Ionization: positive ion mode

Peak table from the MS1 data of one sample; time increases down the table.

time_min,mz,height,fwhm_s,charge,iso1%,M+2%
14.43,270.600,1.1e1,8,-,-,-
14.44,144.990,1.1e1,8,-,-,-
14.44,117.963,9.9e0,8,-,-,-
14.44,470.465,6.1e0,5,-,-,-
14.45,422.381,2.1e1,6,-,-,-
14.45,541.176,1.9e1,6,-,-,-
14.45,242.890,7.8e0,5,-,-,-
14.46,145.957,3.0e1,10,-,-,-
14.47,338.332,1.0e1,6,-,-,-
14.47,117.957,1.0e1,4,-,-,-
14.47,638.650,9.1e0,5,-,-,-
14.49,482.432,1.3e1,4,-,-,-
14.49,526.429,1.1e1,7,-,-,-
14.49,128.956,7.1e0,5,-,-,-
14.50,622.624,1.4e1,5,-,-,-
14.50,506.259,1.2e1,5,-,-,-
14.50,578.551,1.1e1,5,-,-,-
14.51,554.557,1.3e1,5,-,-,-
14.51,522.505,1.1e1,5,-,-,-
14.51,542.572,1.0e1,4,-,-,-
14.51,188.983,7.8e0,8,-,-,-
14.52,182.965,3.5e1,7,-,-,-
14.52,604.582,9.1e0,6,-,-,-
14.53,367.189,2.1e1,6,-,-,-
14.53,290.610,1.5e1,5,-,-,-
14.53,369.187,1.2e1,5,-,-,-
14.54,101.070,2.5e1,13,-,-,-
14.54,271.095,2.2e1,5,-,-,-
14.54,144.985,1.3e1,6,-,-,-
14.54,377.341,6.1e0,5,-,-,-
14.54,185.990,8.1e0,4,-,-,-
14.55,245.882,2.5e1,4,-,-,-
14.55,606.579,1.2e1,5,-,-,-
14.55,562.520,1.0e1,5,-,-,-
14.55,137.962,8.2e0,7,-,-,-
14.56,186.981,3.3e1,6,-,-,-
14.56,115.963,2.2e1,4,-,-,-
14.56,568.571,1.3e1,3,-,-,-
14.56,496.466,1.1e1,6,-,-,-
14.56,618.600,9.1e0,5,-,-,-
14.56,100.961,8.1e0,4,-,-,-
14.56,138.963,8.1e0,3,-,-,-
14.56,391.299,6.1e0,6,-,-,-
14.57,507.275,1.4e1,4,-,-,-
14.57,449.263,1.1e1,5,-,-,-
14.58,154.972,8.1e0,3,-,-,-
14.59,592.583,1.2e1,3,-,-,-
14.59,686.119,6.1e0,3,-,-,-
14.60,149.020,7.7e0,6,-,-,-
14.60,464.440,6.1e0,6,-,-,-
14.60,630.594,1.6e1,4,-,-,-
14.60,620.612,1.5e1,6,-,-,-
14.60,466.441,1.4e1,5,-,-,-
14.61,270.597,1.7e1,9,-,-,-
14.61,526.436,1.5e1,5,-,-,-
14.61,551.528,8.1e0,3,-,-,-
14.62,313.272,4.3e1,5,-,-,-
14.62,540.182,2.0e1,5,-,-,-
14.62,506.266,1.5e1,6,-,-,-
14.62,644.619,9.1e0,5,-,-,-
14.63,245.878,3.3e1,5,-,-,-
14.63,284.911,2.5e1,4,-,-,-
14.63,142.992,2.0e1,12,-,-,-
14.63,564.544,1.6e1,6,-,-,-
14.63,102.508,8.1e0,4,-,-,-
14.63,160.977,6.2e0,3,-,-,-
14.64,158.960,1.2e1,3,-,-,-
14.64,498.502,1.1e1,4,-,-,-
14.64,102.135,7.1e0,4,-,-,-
14.65,270.093,4.4e1,4,-,-,-
14.65,466.260,4.4e1,21,-,-,-
14.65,448.261,4.0e1,5,-,-,-
14.65,138.979,1.6e1,4,-,-,-
14.65,507.275,1.3e1,6,-,-,-
14.65,608.602,1.2e1,6,-,-,-
14.65,352.314,7.1e0,4,-,-,-
14.65,621.594,6.1e0,6,-,-,-
14.66,490.425,7.9e0,5,-,-,-
14.66,100.965,7.0e0,4,-,-,-
14.67,448.253,4.3e1,18,-,-,-
14.67,508.476,2.0e1,9,-,-,-
14.67,492.449,1.4e1,6,-,-,-
14.67,594.612,1.3e1,6,-,-,-
14.67,518.470,9.1e0,11,-,-,-
14.68,101.073,2.7e1,7,-,-,-
14.68,483.272,1.9e1,8,-,-,-
14.68,156.991,9.8e0,5,-,-,-
14.68,511.502,8.1e0,4,-,-,-
14.69,408.367,9.1e0,3,-,-,-
14.69,101.012,7.1e0,4,-,-,-
14.70,636.634,1.4e1,4,-,-,-
14.70,380.337,1.3e1,5,-,-,-
14.70,125.974,9.1e0,4,-,-,-
14.71,654.323,2.1e1,4,-,-,-
14.71,338.332,9.5e0,6,-,-,-
14.72,534.496,1.9e1,3,-,-,-
14.72,466.436,1.6e1,5,-,-,-
14.72,140.961,9.7e0,4,-,-,-
14.73,538.518,2.0e1,5,-,-,-
14.73,562.532,1.8e1,4,-,-,-
14.73,618.592,1.8e1,5,-,-,-
14.74,182.965,3.0e1,4,-,-,-
14.74,562.511,1.7e1,5,-,-,-
14.74,101.505,1.3e1,5,-,-,-
14.75,674.646,1.3e1,3,-,-,-
14.75,687.108,9.1e0,5,-,-,-
14.76,271.092,2.2e1,12,2,32,-
14.76,506.250,1.6e1,7,-,-,-
14.76,542.181,1.3e1,3,-,-,-
14.76,113.968,1.2e1,4,-,-,-
14.76,246.880,1.0e1,6,-,-,-
14.76,579.558,9.1e0,4,-,-,-
14.77,592.574,1.9e1,3,-,-,-
14.77,518.470,1.6e1,4,-,-,-
14.77,610.604,1.1e1,3,-,-,-
14.78,241.889,2.7e1,4,-,-,-
14.78,114.016,1.0e1,9,-,-,-
14.78,632.613,1.0e1,6,-,-,-
14.78,686.104,6.1e0,5,-,-,-
14.79,110.016,2.0e1,16,-,-,-
14.79,113.516,7.1e0,5,-,-,-
14.80,496.484,2.2e1,7,-,-,-
14.80,470.465,8.1e0,6,-,-,-
14.80,497.304,6.1e0,4,-,-,-
14.81,302.975,1.6e1,4,-,-,-
14.81,543.204,1.5e1,4,-,-,-
14.82,506.466,2.0e1,6,-,-,-
14.82,596.624,1.8e1,3,-,-,-
14.82,582.583,1.7e1,5,-,-,-
14.82,182.192,1.3e1,4,-,-,-
14.82,558.482,1.2e1,5,-,-,-
14.82,483.266,1.8e1,7,-,-,-
14.82,286.905,1.4e1,4,-,-,-
14.83,540.546,1.9e1,5,-,-,-
14.83,578.189,1.8e1,10,-,-,-
14.83,550.535,1.6e1,8,-,-,-
14.83,927.221,1.4e1,4,-,-,-
14.83,588.548,1.1e1,5,-,-,-
14.84,165.992,1.8e1,4,-,-,-
14.84,536.512,1.7e1,6,-,-,-
14.85,634.626,1.6e1,6,-,-,-
14.85,568.476,1.1e1,3,-,-,-
14.85,690.678,8.1e0,4,-,-,-
14.86,576.549,2.0e1,10,-,-,-
14.86,660.642,1.4e1,8,-,-,-
14.86,102.130,6.1e0,3,-,-,-
14.87,466.267,4.1e1,5,-,-,-
14.87,578.568,1.9e1,5,-,-,-
14.87,478.420,1.1e1,7,-,-,-
14.87,112.083,1.0e1,3,-,-,-
14.87,623.628,7.7e0,5,-,-,-
14.87,145.959,3.3e1,8,-,-,-
14.87,552.541,2.7e1,5,-,-,-
14.87,566.562,2.2e1,4,-,-,-
14.87,509.479,1.4e1,6,-,-,-
14.87,470.456,1.1e1,5,-,-,-
14.87,533.483,8.1e0,4,-,-,-
14.87,605.570,7.1e0,5,-,-,-
14.88,101.068,4.2e1,8,-,-,-
14.88,223.992,3.0e1,8,-,-,-
14.88,592.570,2.1e1,7,-,-,-
14.88,504.471,1.1e1,4,-,-,-
14.89,522.495,2.5e1,3,-,-,-
14.89,541.568,6.1e0,4,-,-,-
14.90,284.911,3.6e1,5,-,-,-
14.90,480.444,2.1e1,10,-,-,-
14.90,606.595,2.0e1,4,-,-,-
14.90,156.992,1.7e1,7,-,-,-
14.90,560.512,1.4e1,7,-,-,-
14.90,618.573,1.3e1,2,-,-,-
14.90,312.257,1.1e1,4,-,-,-
14.90,399.318,1.0e1,7,-,-,-
14.90,688.684,9.1e0,6,-,-,-
14.91,536.522,2.3e1,4,-,-,-
14.91,632.603,1.9e1,7,-,-,-
14.91,302.977,1.8e1,6,-,-,-
14.91,656.589,9.7e0,3,-,-,-
14.92,138.978,2.1e1,5,-,-,-
14.92,283.285,2.0e1,4,-,-,-
14.92,535.499,1.2e1,6,-,-,-
14.92,577.535,9.1e0,5,-,-,-
14.92,113.516,8.4e0,5,-,-,-
14.93,606.585,2.3e1,5,-,-,-
14.93,588.552,1.5e1,3,-,-,-
14.93,593.568,1.2e1,4,-,-,-
14.93,639.646,1.1e1,3,-,-,-
14.93,1023.457,7.1e0,7,-,-,-
14.93,590.557,2.1e1,12,-,-,-
14.93,271.093,1.8e1,2,-,-,-
14.94,182.960,3.5e1,3,-,-,-
14.94,241.882,2.3e1,6,-,-,-
14.94,551.522,1.5e1,7,-,-,-
14.95,622.610,3.3e1,6,-,-,-
14.95,520.491,2.0e1,6,-,-,-
14.95,616.571,1.9e1,4,-,-,-
14.95,574.521,1.8e1,5,-,-,-
14.95,637.627,1.6e1,3,-,-,-
14.95,138.973,1.5e1,5,-,-,-
14.95,102.130,1.2e1,6,-,-,-
14.95,445.305,1.1e1,7,-,-,-
14.96,580.583,2.4e1,7,-,-,-
14.96,562.527,2.3e1,5,-,-,-
14.96,715.203,1.0e1,4,-,-,-
14.97,648.627,1.8e1,6,-,-,-
14.97,154.968,1.0e1,4,-,-,-
14.98,466.431,1.8e1,3,-,-,-
14.98,596.590,1.4e1,8,-,-,-
14.98,145.955,4.2e1,11,-,-,-
14.98,579.568,1.2e1,3,-,-,-
14.98,271.097,1.1e1,3,-,-,-
14.98,102.507,1.0e1,4,-,-,-
14.99,244.888,1.7e1,7,-,-,-
14.99,598.624,8.1e0,4,-,-,-
15.00,541.194,4.7e1,8,-,-,-
15.00,618.588,2.4e1,4,-,-,-
15.00,498.500,2.2e1,7,-,-,-
15.00,537.176,1.1e1,4,-,-,-
15.00,147.951,8.1e0,6,-,-,-
15.01,548.512,2.3e1,5,-,-,-
15.01,540.549,2.1e1,3,-,-,-
15.01,624.623,1.9e1,4,-,-,-
15.01,567.556,1.3e1,4,-,-,-
15.01,553.555,1.3e1,3,-,-,-
15.02,100.956,2.2e1,7,-,-,-
15.02,590.566,2.1e1,5,-,-,-
15.02,182.191,1.5e1,4,-,-,-
15.02,578.209,1.1e1,4,-,-,-
15.02,290.612,6.1e0,4,-,-,-
15.03,145.958,4.7e1,6,-,-,-
15.03,144.985,3.7e1,6,-,-,-
15.03,506.469,2.5e1,6,-,-,-
15.03,524.516,2.5e1,4,-,-,-
15.03,636.636,1.8e1,7,-,-,-
15.04,604.567,2.3e1,4,-,-,-
15.04,338.347,1.7e1,5,-,-,-
15.04,570.594,8.1e0,8,-,-,-
15.04,510.501,3.3e1,5,-,-,-
15.04,113.520,1.4e1,8,-,-,-
15.04,103.961,1.2e1,7,-,-,-
15.04,663.653,7.1e0,5,-,-,-
15.05,620.595,2.6e1,5,-,-,-
15.05,241.886,2.4e1,7,-,-,-
15.05,580.569,2.2e1,5,-,-,-
15.05,546.503,2.0e1,5,-,-,-
15.05,112.089,1.8e1,4,-,-,-
15.05,147.955,1.1e1,4,-,-,-
15.06,524.510,3.8e1,3,-,-,-
15.06,607.592,1.6e1,5,-,-,-
15.07,245.882,4.6e1,15,-,-,-
15.07,594.595,2.9e1,8,-,-,-
15.07,560.511,1.9e1,4,-,-,-
15.07,518.472,1.7e1,4,-,-,-
15.07,638.671,1.7e1,7,-,-,-
15.08,526.523,3.1e1,5,-,-,-
15.08,496.486,2.8e1,4,-,-,-
15.08,117.960,2.6e1,3,-,-,-
15.08,596.596,2.4e1,5,-,-,-
15.08,646.627,2.3e1,9,-,-,-
15.08,504.446,1.6e1,4,-,-,-
15.08,637.640,1.2e1,6,-,-,-
15.08,102.090,7.6e0,5,-,-,-
15.09,590.565,2.5e1,3,-,-,-
15.09,576.544,2.4e1,5,-,-,-
15.09,632.611,1.9e1,6,-,-,-
15.09,336.321,1.8e1,3,-,-,-
15.09,672.631,1.4e1,4,-,-,-
15.09,552.541,2.7e1,3,-,-,-
15.09,156.992,2.6e1,12,-,-,-
15.09,609.595,2.3e1,4,-,-,-
15.09,124.968,1.6e1,12,-,-,-
15.09,302.897,1.4e1,4,-,-,-
15.09,617.581,1.2e1,5,-,-,-
15.10,532.489,2.2e1,13,-,-,-
15.10,385.286,1.3e1,6,-,-,-
15.10,476.430,1.0e1,5,-,-,-
15.10,580.207,1.0e1,4,-,-,-
15.10,483.468,9.1e0,4,-,-,-
15.10,492.817,8.2e0,3,-,-,-
15.11,593.578,1.3e1,5,-,-,-
15.11,660.630,1.3e1,9,-,-,-
15.12,634.614,2.6e1,4,-,-,-
15.12,103.956,1.3e1,6,-,-,-
15.13,186.979,5.2e1,4,-,-,-
15.13,223.988,4.5e1,17,-,-,-
15.13,546.495,2.2e1,7,-,-,-
15.13,656.596,1.8e1,9,-,-,-
15.13,581.570,1.7e1,10,-,-,-
15.14,592.577,2.7e1,13,-,-,-
15.14,100.959,2.4e1,22,-,-,-
15.14,485.283,2.2e1,4,-,-,-
15.14,518.464,2.1e1,4,-,-,-
15.14,635.628,1.4e1,3,-,-,-
15.14,453.784,4.4e1,14,-,-,-
15.14,284.907,3.7e1,4,-,-,-
15.14,509.487,1.9e1,9,-,-,-
15.14,113.516,1.7e1,8,-,-,-
15.14,602.555,1.7e1,9,-,-,-
15.14,185.990,1.4e1,9,-,-,-
15.14,131.533,1.1e1,4,-,-,-
15.15,508.480,3.1e1,16,-,-,-
15.15,562.529,2.8e1,9,-,-,-
15.15,111.280,1.3e1,5,-,-,-
15.15,528.577,9.3e0,5,-,-,-
15.15,555.426,8.1e0,4,-,-,-
15.16,618.599,3.2e1,10,-,-,-
15.16,648.647,2.0e1,6,-,-,-
15.16,684.658,8.8e0,6,-,-,-
15.17,114.016,3.1e1,40,-,-,-
15.17,616.580,2.5e1,4,-,-,-
15.17,579.563,2.2e1,8,-,-,-
15.17,591.562,1.9e1,5,-,-,-
15.17,101.964,1.7e1,8,-,-,-
15.17,380.340,1.3e1,3,-,-,-
15.17,125.973,1.3e1,7,-,-,-
15.18,245.884,4.7e1,16,-,-,-
15.18,138.980,4.3e1,16,-,-,-
15.18,510.496,3.1e1,4,-,-,-
15.18,551.526,1.8e1,2,-,-,-
15.18,112.966,1.1e1,6,-,-,-
15.18,111.682,6.7e0,4,-,-,-
15.19,245.879,4.8e1,8,-,-,-
15.19,101.508,4.4e1,33,-,-,-
15.19,142.992,3.9e1,9,-,-,-
15.19,520.484,3.0e1,8,-,-,-
15.19,537.513,1.6e1,10,-,-,-
15.19,795.511,1.2e1,6,-,-,-
15.20,110.018,3.9e1,31,-,-,-
15.20,465.262,3.8e1,4,-,-,-
15.20,117.959,3.0e1,17,-,-,-
15.20,506.474,3.0e1,5,-,-,-
15.20,604.566,2.4e1,6,-,-,-
15.20,498.497,1.9e1,4,-,-,-
15.20,623.627,1.9e1,6,-,-,-
15.20,534.496,3.2e1,13,1,55,-
15.20,109.521,1.4e1,6,-,-,-
15.20,185.985,1.4e1,4,-,-,-
15.20,661.652,1.0e1,2,-,-,-
15.21,165.990,4.7e1,26,-,-,-
15.21,101.010,4.2e1,19,-,-,-
15.21,540.550,3.6e1,13,-,-,-
15.21,158.969,1.9e1,4,-,-,-
15.21,549.520,1.9e1,4,-,-,-
15.21,563.550,1.8e1,5,-,-,-
15.21,676.673,1.7e1,6,-,-,-
15.21,288.897,1.3e1,4,-,-,-
15.21,247.879,1.2e1,8,-,-,-
15.21,751.492,1.0e1,5,-,-,-
15.21,166.983,6.1e0,3,-,-,-
15.22,507.259,5.2e1,3,-,-,-
15.22,480.453,2.0e1,5,-,-,-
15.22,658.623,1.5e1,3,-,-,-
15.22,183.968,1.4e1,3,-,-,-
15.22,302.983,1.2e1,4,-,-,-
15.23,580.575,3.3e1,7,-,-,-
15.23,662.660,2.6e1,9,-,-,-
15.23,154.969,1.4e1,4,-,-,-
15.24,284.914,4.5e1,3,-,-,-
15.24,538.532,3.6e1,8,-,-,-
15.24,494.811,2.6e1,13,-,-,-
15.24,660.632,2.5e1,4,-,-,-
15.24,111.280,1.2e1,8,-,-,-
15.24,341.893,9.1e0,4,-,-,-
15.25,608.594,3.4e1,9,-,-,-
15.25,167.994,2.1e1,5,-,-,-
15.25,103.957,1.8e1,6,-,-,-
15.25,700.654,1.5e1,3,-,-,-
15.25,698.653,1.3e1,5,-,-,-
15.25,443.327,1.1e1,8,-,-,-
15.25,790.567,6.1e0,4,-,-,-
15.25,586.522,2.1e1,4,-,-,-
15.25,558.508,2.1e1,6,-,-,-
15.25,369.296,2.0e1,3,-,-,-
15.25,551.538,1.8e1,5,-,-,-
15.25,137.965,1.8e1,10,-,-,-
15.25,102.509,1.4e1,4,-,-,-
15.25,448.255,1.1e1,6,-,-,-
15.26,581.587,1.8e1,3,-,-,-
15.26,147.951,1.2e1,5,-,-,-
15.26,677.491,1.2e1,6,-,-,-
15.27,223.986,4.6e1,8,1,18,-
15.27,594.594,3.4e1,9,-,-,-
15.27,618.603,2.7e1,4,-,-,-
15.27,112.969,1.4e1,3,-,-,-
15.28,606.587,3.5e1,4,-,-,-
15.28,313.903,2.3e1,8,-,-,-
15.28,511.492,1.6e1,7,-,-,-
15.29,578.551,3.3e1,7,-,-,-
15.29,540.537,3.2e1,4,-,-,-
15.29,674.675,2.2e1,7,-,-,-
15.29,125.970,1.4e1,5,-,-,-
15.30,496.485,3.1e1,3,-,-,-
15.30,650.649,2.5e1,9,-,-,-
15.30,574.530,2.4e1,10,-,-,-
15.30,401.292,1.5e1,3,-,-,-
15.30,530.468,1.3e1,6,-,-,-
15.31,284.914,4.8e1,7,-,-,-
15.31,566.554,4.3e1,8,-,-,-
15.31,286.908,2.8e1,4,-,-,-
15.31,509.491,2.1e1,5,-,-,-
15.31,635.625,2.0e1,4,-,-,-
